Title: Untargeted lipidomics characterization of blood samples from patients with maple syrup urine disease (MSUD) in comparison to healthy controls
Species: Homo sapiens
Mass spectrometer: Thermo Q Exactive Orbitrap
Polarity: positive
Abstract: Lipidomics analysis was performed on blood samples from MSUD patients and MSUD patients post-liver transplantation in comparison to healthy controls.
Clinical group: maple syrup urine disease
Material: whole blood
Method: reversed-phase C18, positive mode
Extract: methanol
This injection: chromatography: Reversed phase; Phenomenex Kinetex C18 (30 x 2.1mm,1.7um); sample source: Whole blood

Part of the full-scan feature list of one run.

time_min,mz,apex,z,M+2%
3.29,922.7242,8.1e4,-,-
3.29,239.1486,8.1e4,-,-
3.31,203.1125,1.7e5,-,-
3.31,464.3159,1.3e5,1,-
3.31,273.1669,1.0e5,-,-
3.31,908.7403,8.1e4,-,-
3.31,261.1305,6.9e4,-,-
3.31,219.0902,6.4e4,-,-
3.31,181.1699,5.1e4,-,-
3.31,152.0472,4.1e4,-,-
3.31,677.2360,3.6e4,-,-
3.33,687.5676,1.3e5,-,-
3.33,279.2315,9.7e4,-,-
3.33,732.6106,9.4e4,-,-
3.33,723.6364,8.7e4,-,-
3.33,202.0922,6.4e4,-,-
3.33,601.4861,4.8e4,-,-
3.35,665.5800,1.8e5,-,-
3.35,864.7631,8.0e4,-,-
3.35,686.5564,6.9e4,-,-
3.35,752.6863,6.4e4,-,-
3.35,786.6546,4.9e4,-,-
3.35,767.5403,3.7e4,-,-
3.38,916.7956,1.3e5,1,-
3.38,413.2657,1.2e5,-,-
3.38,862.7465,6.0e4,-,-
3.38,441.2973,4.1e4,-,-
3.40,888.7658,1.7e5,1,-
3.40,892.7921,1.6e5,-,-
3.40,331.2089,4.7e4,-,-
3.42,928.7705,1.6e5,-,-
3.42,918.8084,8.0e4,-,-
3.42,171.1379,2.9e4,-,-
3.44,866.7213,2.0e5,-,-
3.44,429.3720,8.0e4,-,-
3.44,516.2082,5.7e4,-,-
3.44,330.2093,5.7e4,-,-
3.44,660.6140,5.4e4,-,-
3.44,212.1281,3.2e4,-,-
3.46,804.7093,9.8e4,-,-
3.46,344.2255,8.4e4,-,-
3.46,358.2407,6.1e4,-,-
3.49,313.1432,1.0e5,-,-
3.49,674.6262,4.0e4,-,-
3.51,238.0929,7.5e4,-,-
3.51,548.4669,5.7e4,-,-
3.53,170.1539,2.2e5,-,-
3.53,268.9981,2.1e5,-,-
3.53,141.1385,2.1e5,-,-
3.53,226.2164,1.3e5,-,-
3.53,433.3312,1.3e5,-,-
3.53,167.0339,9.7e4,-,-
3.53,765.5767,9.5e4,-,-
3.53,158.1539,8.8e4,-,-
3.53,483.4076,8.6e4,-,-
3.53,172.1331,8.3e4,-,-
3.53,534.4514,8.3e4,-,-
3.53,262.1496,6.2e4,-,-
3.53,137.0961,5.5e4,-,-
3.53,769.6730,5.1e4,-,-
3.53,139.0753,3.9e4,-,-
3.55,198.1851,2.0e5,-,-
3.55,169.0859,1.0e5,-,-
3.55,156.1383,1.0e5,-,-
3.55,136.1121,9.2e4,-,-
3.55,267.1716,8.8e4,-,-
3.55,523.4720,8.6e4,-,-
3.55,527.4341,8.1e4,-,-
3.55,198.1488,7.0e4,-,-
3.55,377.3255,6.8e4,-,-
3.55,231.1591,6.2e4,-,-
3.55,163.0753,5.3e4,-,-
3.55,462.4149,4.6e4,-,-
3.55,230.2477,4.3e4,-,-
3.57,984.8899,2.1e5,-,-
3.57,458.4198,1.8e5,1,-
3.57,184.1696,1.8e5,-,-
3.57,138.1277,1.7e5,-,-
3.57,393.2896,1.5e5,-,-
3.57,472.4355,1.4e5,1,-
3.57,218.9436,1.3e5,-,-
3.57,212.2009,1.2e5,-,-
3.57,682.5450,1.1e5,-,-
3.57,172.1154,8.9e4,-,-
3.57,171.1016,8.5e4,-,-
3.57,168.1747,7.3e4,-,-
3.57,167.1066,5.6e4,-,-
3.57,144.1382,5.1e4,-,-
3.57,814.6257,5.0e4,-,-
3.59,241.2215,2.2e5,-,-
3.59,252.2277,1.9e5,-,-
3.59,551.5023,1.9e5,-,-
3.59,502.2920,1.7e5,-,-
3.59,543.4554,1.5e5,1,-
3.59,166.1591,1.5e5,-,-
3.59,473.3768,1.3e5,-,-
3.59,478.3316,1.2e5,-,-
3.59,594.4933,8.7e4,-,-
3.59,238.2121,7.4e4,-,-
3.59,508.4570,7.3e4,-,-
